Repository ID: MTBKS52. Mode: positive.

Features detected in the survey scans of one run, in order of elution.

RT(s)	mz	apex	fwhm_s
810	115.968	2.7e1	14
810	111.978	6.1e0	3
810	140.997	2.9e1	5
810	154.991	1.3e1	4
810	313.906	9.8e0	6
811	112.518	2.8e1	16
811	244.887	1.0e1	3
811	142.990	1.6e1	5
811	112.966	7.1e0	5
812	101.012	1.3e1	8
812	101.505	1.1e1	6
812	155.002	1.0e1	5
812	125.965	9.1e0	6
812	100.961	6.1e0	5
813	241.891	2.3e1	6
813	256.925	1.1e1	6
813	158.001	6.9e0	4
814	145.955	1.7e1	7
815	284.912	1.6e1	7
815	242.899	5.9e0	4
816	117.960	1.4e1	9
816	244.884	8.9e0	6
817	138.982	1.2e1	9
818	140.995	3.1e1	9
818	144.992	1.4e1	5
818	686.131	6.1e0	3
818	114.017	8.1e0	14
819	101.074	2.0e1	8
819	284.916	1.2e1	5
819	125.968	1.0e1	3
819	256.914	1.2e1	3
819	582.208	1.1e1	4
819	528.328	8.2e0	3
819	149.024	7.1e0	5
820	223.996	1.9e1	9
820	101.070	1.3e1	4
820	713.213	8.1e0	3
820	111.117	7.1e0	3
820	711.222	1.7e1	3
821	241.891	2.3e1	3
821	145.958	2.0e1	4
821	101.507	1.5e1	4
821	467.270	1.3e1	5
821	539.686	1.2e1	3
821	538.191	2.3e1	4
821	1021.456	2.2e1	5
821	1022.476	1.4e1	2
821	685.122	1.4e1	5
822	243.883	2.5e1	6
822	685.134	1.3e1	4
822	319.567	1.0e1	4
822	290.617	4.2e1	8
822	578.190	3.5e1	6
822	100.954	7.1e0	7
823	271.097	3.7e1	7
823	947.535	1.6e1	2
823	636.105	7.1e0	4
823	306.976	6.1e0	5
823	639.121	2.5e1	5
823	158.965	1.3e1	4
824	711.187	9.1e0	2
824	514.313	8.0e0	6
824	110.524	7.1e0	3
824	506.270	2.6e1	9
824	511.234	2.1e1	6
824	269.096	1.2e1	8
824	790.594	1.1e1	6
825	271.100	2.8e1	6
825	291.610	1.9e1	7
825	337.275	1.8e1	10
825	790.572	1.2e1	4
825	114.018	9.1e0	4
825	1123.445	6.1e0	3
825	182.966	3.0e1	11
825	117.963	1.0e1	4
826	243.890	3.2e1	9
826	101.965	8.1e0	6
826	715.205	6.1e0	4
826	540.189	2.1e1	5
826	640.143	6.8e0	3
826	702.513	6.1e0	3
827	256.924	1.2e1	5
828	145.957	2.7e1	6
828	144.986	1.2e1	4
828	166.991	6.1e0	5
828	138.978	1.2e1	4
828	271.598	8.1e0	6
829	578.203	1.7e1	3
829	465.439	6.1e0	4
829	313.270	9.1e0	2
830	702.533	1.4e1	5
830	154.968	1.4e1	5
830	171.153	6.2e0	9
830	155.973	6.1e0	5
831	241.890	2.3e1	4
831	144.990	1.3e1	8
831	115.968	2.8e1	16
831	137.968	1.0e1	4
831	108.963	5.1e0	7
832	746.577	1.4e1	7
